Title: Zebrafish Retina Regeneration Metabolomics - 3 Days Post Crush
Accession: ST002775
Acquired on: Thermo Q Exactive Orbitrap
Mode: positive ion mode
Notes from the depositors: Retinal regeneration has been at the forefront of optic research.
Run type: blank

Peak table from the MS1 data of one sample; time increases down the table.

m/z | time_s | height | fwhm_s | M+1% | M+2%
127.075 | 782 | 4.6e4 | 8 | - | -
291.998 | 782 | 3.1e4 | 20 | - | -
610.183 | 782 | 2.6e4 | 5 | - | -
103.087 | 783 | 3.0e4 | 22 | - | -
129.110 | 783 | 2.6e4 | 17 | - | -
121.028 | 783 | 2.5e4 | 5 | - | -
182.154 | 783 | 2.4e4 | 5 | - | -
251.164 | 783 | 2.4e4 | 9 | - | -
185.117 | 784 | 5.5e4 | 13 | - | -
108.045 | 784 | 3.4e4 | 34 | - | -
272.185 | 784 | 3.1e4 | 20 | - | -
254.211 | 786 | 2.7e4 | 20 | - | -
406.328 | 788 | 3.0e4 | 21 | - | -
81.018 | 788 | 2.9e4 | 25 | - | -
228.007 | 789 | 3.4e4 | 44 | - | -
142.991 | 789 | 3.2e4 | 45 | - | -
283.262 | 789 | 2.7e4 | 15 | - | -
226.954 | 789 | 2.6e4 | 8 | - | -
183.174 | 789 | 2.5e4 | 12 | - | -
131.070 | 790 | 2.7e4 | 16 | - | -
108.083 | 790 | 2.7e4 | 4 | - | -
240.964 | 790 | 2.6e4 | 5 | - | -
250.201 | 791 | 3.5e4 | 18 | - | -
201.991 | 791 | 3.3e4 | 63 | - | -
361.365 | 791 | 2.9e4 | 34 | - | -
237.225 | 791 | 2.6e4 | 24 | - | -
224.185 | 792 | 2.7e4 | 14 | - | -
89.507 | 792 | 2.5e4 | 30 | - | -
358.200 | 793 | 3.5e4 | 27 | - | -
219.113 | 793 | 2.7e4 | 46 | - | -
112.956 | 793 | 2.6e4 | 20 | - | -
371.315 | 793 | 2.3e4 | 9 | - | -
185.117 | 794 | 6.0e4 | 7 | - | -
80.948 | 794 | 3.7e4 | 8 | - | -
171.993 | 794 | 3.4e4 | 37 | - | -
217.102 | 794 | 3.2e4 | 12 | - | -
74.069 | 795 | 3.8e4 | 159 | - | -
380.336 | 795 | 3.6e4 | 108 | - | -
82.066 | 795 | 3.0e4 | 36 | - | -
115.131 | 795 | 2.5e4 | 9 | - | -
85.065 | 796 | 3.3e4 | 122 | - | -
199.096 | 796 | 3.3e4 | 18 | - | -
162.058 | 796 | 2.7e4 | 7 | - | -
145.979 | 796 | 2.6e4 | 13 | - | -
177.127 | 796 | 2.6e4 | 18 | - | -
282.279 | 796 | 2.3e4 | 5 | - | -
135.104 | 797 | 2.9e4 | 7 | - | -
98.072 | 797 | 2.6e4 | 15 | - | -
139.050 | 798 | 2.5e4 | 8 | - | -
570.456 | 800 | 2.9e4 | 12 | - | -
226.954 | 800 | 2.7e4 | 5 | - | -
187.096 | 800 | 2.4e4 | 6 | - | -
190.159 | 802 | 3.5e4 | 12 | - | -
316.248 | 802 | 3.3e4 | 98 | - | -
199.096 | 802 | 3.1e4 | 7 | - | -
88.040 | 802 | 2.9e4 | 47 | - | -
254.183 | 802 | 2.7e4 | 13 | - | -
221.138 | 803 | 2.9e4 | 10 | - | -
137.096 | 803 | 2.8e4 | 19 | - | -
156.102 | 804 | 3.6e4 | 176 | - | -
308.279 | 804 | 3.4e4 | 25 | - | -
291.252 | 804 | 2.9e4 | 31 | - | -
115.964 | 805 | 4.0e4 | 137 | - | -
192.174 | 805 | 2.9e4 | 26 | - | -
174.112 | 805 | 2.9e4 | 8 | - | -
114.093 | 806 | 5.9e4 | 17 | - | -
196.154 | 806 | 2.7e4 | 10 | - | -
123.044 | 807 | 2.6e4 | 12 | - | -
129.055 | 807 | 2.5e4 | 23 | - | -
269.247 | 807 | 2.5e4 | 10 | - | -
114.094 | 808 | 5.7e4 | 8 | - | -
236.172 | 808 | 3.2e4 | 14 | - | -
308.242 | 808 | 2.7e4 | 30 | - | -
97.065 | 809 | 4.0e4 | 397 | - | -
142.086 | 809 | 3.1e4 | 57 | - | -
149.096 | 809 | 2.6e4 | 18 | - | -
116.097 | 809 | 2.3e4 | 17 | - | -
127.075 | 810 | 4.8e4 | 36 | - | -
200.201 | 810 | 2.9e4 | 27 | - | -
176.126 | 810 | 2.8e4 | 23 | - | -
81.045 | 810 | 2.5e4 | 6 | - | -
135.104 | 811 | 3.9e4 | 8 | - | -
123.093 | 811 | 3.2e4 | 5 | - | -
246.906 | 811 | 2.6e4 | 17 | - | -
150.076 | 811 | 2.5e4 | 8 | - | -
187.096 | 811 | 2.4e4 | 6 | - | -
610.183 | 812 | 2.9e4 | 24 | - | -
215.125 | 812 | 2.3e4 | 9 | - | -
185.117 | 813 | 5.9e4 | 8 | - | -
81.018 | 813 | 3.5e4 | 18 | - | -
320.287 | 814 | 2.6e4 | 20 | - | -
199.001 | 814 | 2.4e4 | 8 | - | -
190.159 | 815 | 3.2e4 | 50 | - | -
214.188 | 815 | 2.9e4 | 36 | - | -
106.086 | 815 | 2.8e4 | 15 | - | -
196.169 | 815 | 2.6e4 | 18 | - | -
272.185 | 815 | 2.5e4 | 14 | - | -
406.328 | 815 | 2.5e4 | 8 | - | -
251.200 | 815 | 2.5e4 | 5 | - | -
151.075 | 815 | 2.4e4 | 8 | - | -
251.164 | 815 | 2.3e4 | 12 | - | -
125.084 | 817 | 3.2e4 | 146 | - | -
165.127 | 818 | 3.0e4 | 54 | - | -
202.973 | 818 | 2.8e4 | 7 | - | -
182.138 | 818 | 2.4e4 | 12 | - | -
82.066 | 819 | 3.8e4 | 26 | - | -
137.096 | 819 | 3.2e4 | 17 | - | -
163.123 | 819 | 3.1e4 | 35 | - | -
182.154 | 820 | 2.9e4 | 13 | - | -
88.040 | 821 | 3.3e4 | 17 | - | -
145.979 | 821 | 2.8e4 | 16 | - | -
201.123 | 821 | 2.6e4 | 5 | - | -
81.045 | 821 | 2.5e4 | 15 | - | -
185.117 | 822 | 6.1e4 | 9 | - | -
254.183 | 822 | 3.9e4 | 13 | - | -
468.389 | 822 | 3.6e4 | 26 | - | -
380.336 | 822 | 3.4e4 | 23 | - | -
199.096 | 822 | 3.2e4 | 17 | - | -
115.131 | 822 | 2.7e4 | 15 | - | -
120.056 | 825 | 3.6e4 | 20 | - | -
131.974 | 825 | 2.8e4 | 6 | - | -
291.998 | 825 | 2.4e4 | 10 | - | -
127.075 | 827 | 4.9e4 | 21 | - | -
282.279 | 827 | 3.1e4 | 25 | - | -
116.096 | 827 | 2.8e4 | 27 | - | -
426.323 | 827 | 2.8e4 | 13 | - | -
177.127 | 827 | 2.7e4 | 10 | - | -
162.058 | 827 | 2.4e4 | 9 | - | -
316.320 | 828 | 3.0e4 | 8 | - | -
244.190 | 828 | 2.9e4 | 10 | - | -
215.125 | 829 | 3.1e4 | 15 | - | -
305.251 | 829 | 3.1e4 | 28 | - | -
225.196 | 829 | 2.9e4 | 10 | - | -
200.183 | 831 | 3.7e4 | 28 | - | -
171.993 | 831 | 3.4e4 | 6 | - | -
199.096 | 832 | 3.7e4 | 15 | - | -
254.211 | 832 | 2.7e4 | 25 | - | -
217.112 | 833 | 3.0e4 | 16 | - | -
108.045 | 833 | 2.9e4 | 16 | - | -
174.992 | 833 | 2.7e4 | 12 | - | -
610.183 | 833 | 2.6e4 | 7 | - | -
203.971 | 834 | 3.2e4 | 101 | - | -
468.388 | 834 | 3.0e4 | 10 | - | -
177.979 | 834 | 3.0e4 | 30 | - | -
152.016 | 835 | 3.4e4 | 23 | - | -
358.200 | 836 | 3.6e4 | 28 | - | -
118.123 | 836 | 2.6e4 | 8 | - | -
121.101 | 837 | 4.6e4 | 103 | - | -
272.185 | 837 | 3.7e4 | 10 | - | -
226.954 | 837 | 3.7e4 | 34 | - | -
89.079 | 837 | 3.5e4 | 170 | - | -
276.195 | 837 | 3.5e4 | 39 | - | -
165.127 | 837 | 3.0e4 | 10 | - | -
570.456 | 837 | 2.9e4 | 7 | - | -
142.991 | 837 | 2.5e4 | 7 | - | -
208.169 | 838 | 3.7e4 | 47 | - | -
192.174 | 838 | 3.5e4 | 46 | - | -
406.328 | 838 | 3.3e4 | 5 | - | -
269.247 | 838 | 3.1e4 | 9 | - | -
333.334 | 838 | 2.8e4 | 21 | - | -
217.112 | 839 | 2.8e4 | 4 | - | -
327.077 | 839 | 2.7e4 | 10 | - | -
135.104 | 840 | 3.3e4 | 15 | - | -
240.964 | 841 | 3.7e4 | 51 | - | -
380.336 | 841 | 3.6e4 | 28 | - | -
291.252 | 841 | 3.1e4 | 50 | - | -
183.174 | 841 | 3.0e4 | 16 | - | -
204.138 | 842 | 3.0e4 | 20 | - | -
244.190 | 842 | 2.8e4 | 12 | - | -
182.154 | 842 | 2.4e4 | 6 | - | -
194.190 | 842 | 2.4e4 | 12 | - | -
185.117 | 843 | 6.4e4 | 5 | - | -
221.138 | 843 | 4.5e4 | 44 | - | -
361.365 | 844 | 3.3e4 | 10 | - | -
244.227 | 844 | 2.6e4 | 8 | - | -
167.034 | 844 | 2.5e4 | 7 | - | -
351.832 | 846 | 4.4e4 | 116 | - | -
80.948 | 846 | 3.7e4 | 53 | - | -
127.075 | 847 | 4.9e4 | 6 | - | -
202.973 | 847 | 3.4e4 | 52 | - | -
81.045 | 847 | 2.7e4 | 10 | - | -
185.117 | 848 | 7.0e4 | 4 | - | -
150.091 | 848 | 3.9e4 | 5 | - | -
200.164 | 848 | 3.8e4 | 28 | - | -
99.044 | 848 | 3.0e4 | 13 | - | -
316.320 | 848 | 2.8e4 | 12 | - | -
110.060 | 849 | 3.9e4 | 152 | - | -
106.065 | 849 | 3.4e4 | 10 | - | -
210.133 | 850 | 4.0e4 | 12 | - | -
371.100 | 850 | 3.4e4 | 66 | - | -
137.096 | 851 | 3.1e4 | 17 | - | -
98.072 | 852 | 3.9e4 | 14 | - | -
320.287 | 853 | 3.9e4 | 19 | - | -
203.971 | 853 | 3.5e4 | 27 | - | -
610.183 | 853 | 3.0e4 | 19 | - | -
269.247 | 853 | 2.9e4 | 15 | - | -
122.087 | 854 | 4.0e4 | 12 | - | -
199.096 | 854 | 3.4e4 | 9 | - | -
121.028 | 854 | 2.8e4 | 4 | - | -
90.063 | 854 | 2.8e4 | 12 | - | -
127.075 | 855 | 5.8e4 | 6 | - | -
99.513 | 855 | 4.2e4 | 116 | - | -
219.113 | 855 | 3.9e4 | 40 | - | -
424.362 | 855 | 3.4e4 | 28 | - | -
88.040 | 855 | 3.2e4 | 30 | - | -
254.211 | 856 | 3.0e4 | 6 | - | -
201.123 | 857 | 3.3e4 | 38 | - | -
259.928 | 857 | 3.0e4 | 19 | - | -
89.079 | 857 | 2.6e4 | 13 | - | -
150.091 | 858 | 3.5e4 | 9 | - | -
133.960 | 858 | 3.4e4 | 7 | - | -
244.227 | 858 | 2.8e4 | 9 | - | -
140.107 | 859 | 4.5e4 | 30 | - | -
316.320 | 859 | 3.0e4 | 7 | - | -
200.201 | 859 | 2.9e4 | 8 | - | -
142.086 | 859 | 2.8e4 | 18 | - | -
174.112 | 859 | 2.8e4 | 6 | - | -
187.096 | 859 | 2.7e4 | 21 | - | -
236.938 | 859 | 2.6e4 | 15 | - | -
130.123 | 860 | 3.7e4 | 20 | - | -
100.932 | 860 | 3.3e4 | 7 | - | -
250.201 | 860 | 2.9e4 | 7 | - | -
168.919 | 860 | 2.8e4 | 13 | - | -
171.993 | 860 | 2.6e4 | 8 | - | -
125.084 | 862 | 2.8e4 | 10 | - | -
426.323 | 863 | 4.1e4 | 62 | - | -
144.102 | 863 | 3.4e4 | 25 | - | -
137.096 | 863 | 3.0e4 | 9 | - | -
118.123 | 863 | 2.7e4 | 9 | - | -
183.080 | 864 | 3.2e4 | 43 | - | -
358.200 | 865 | 3.0e4 | 16 | - | -
185.117 | 866 | 7.8e4 | 12 | - | -
199.096 | 866 | 3.4e4 | 4 | - | -
198.221 | 866 | 2.9e4 | 19 | - | -
120.056 | 867 | 4.2e4 | 14 | - | -
308.242 | 867 | 2.8e4 | 21 | - | -
254.183 | 867 | 2.7e4 | 9 | - | -
316.248 | 869 | 3.9e4 | 41 | - | -
140.107 | 869 | 3.2e4 | 7 | - | -
81.018 | 869 | 3.1e4 | 26 | - | -
217.112 | 869 | 3.1e4 | 8 | - | -
174.992 | 869 | 3.0e4 | 21 | - | -
90.063 | 869 | 2.7e4 | 9 | - | -
162.058 | 869 | 2.5e4 | 8 | - | -
122.110 | 870 | 3.4e4 | 13 | - | -
305.251 | 870 | 3.2e4 | 10 | - | -
333.334 | 870 | 2.8e4 | 14 | - | -
185.117 | 871 | 6.4e4 | 13 | - | -
124.039 | 871 | 3.7e4 | 85 | - | -
183.174 | 871 | 3.3e4 | 8 | - | -
283.262 | 872 | 2.7e4 | 15 | - | -
188.007 | 873 | 3.0e4 | 12 | - | -
187.133 | 874 | 3.5e4 | 61 | - | -
160.964 | 874 | 3.2e4 | 8 | - | -
142.991 | 874 | 3.1e4 | 9 | - | -
199.096 | 875 | 3.6e4 | 13 | - | -
82.066 | 875 | 2.9e4 | 7 | - | -
97.969 | 876 | 2.7e4 | 15 | - | -
129.055 | 876 | 2.6e4 | 14 | - | -
226.954 | 877 | 3.8e4 | 20 | - | -
125.084 | 877 | 3.3e4 | 14 | - | -
219.113 | 877 | 2.9e4 | 4 | - | -
225.196 | 877 | 2.9e4 | 15 | - | -
143.070 | 877 | 2.6e4 | 8 | - | -
272.185 | 878 | 3.0e4 | 20 | - | -
276.195 | 880 | 3.1e4 | 12 | - | -
156.102 | 880 | 2.9e4 | 8 | - | -
316.247 | 881 | 3.5e4 | 8 | - | -
90.063 | 881 | 3.2e4 | 6 | - | -
250.201 | 881 | 3.0e4 | 12 | - | -
236.172 | 881 | 2.6e4 | 10 | - | -
406.328 | 882 | 3.4e4 | 40 | - | -
108.045 | 882 | 3.4e4 | 13 | - | -
123.044 | 882 | 3.2e4 | 26 | - | -
131.070 | 883 | 3.4e4 | 16 | - | -
194.190 | 883 | 3.3e4 | 10 | - | -
185.117 | 884 | 6.2e4 | 8 | - | -
89.079 | 884 | 3.2e4 | 15 | - | -
195.110 | 884 | 2.8e4 | 10 | - | -
127.075 | 885 | 5.1e4 | 21 | - | -
152.016 | 885 | 2.8e4 | 18 | - | -
316.320 | 886 | 3.3e4 | 24 | - | -
187.133 | 887 | 3.2e4 | 8 | - | -
215.125 | 887 | 3.1e4 | 17 | - | -
351.832 | 887 | 3.0e4 | 20 | - | -
219.113 | 888 | 3.6e4 | 8 | - | -
361.365 | 888 | 3.6e4 | 10 | - | -
199.096 | 888 | 3.0e4 | 8 | - | -
570.456 | 888 | 2.7e4 | 7 | - | -
208.169 | 891 | 3.2e4 | 8 | - | -
614.482 | 891 | 2.8e4 | 4 | - | -
304.284 | 892 | 3.7e4 | 37 | - | -
121.065 | 892 | 2.9e4 | 7 | - | -
127.075 | 893 | 5.3e4 | 5 | - | -
122.110 | 893 | 3.6e4 | 15 | - | -
81.017 | 893 | 3.4e4 | 6 | - | -
122.088 | 894 | 4.2e4 | 19 | - | -
157.974 | 896 | 2.9e4 | 7 | - | -
182.154 | 898 | 2.6e4 | 8 | - | -
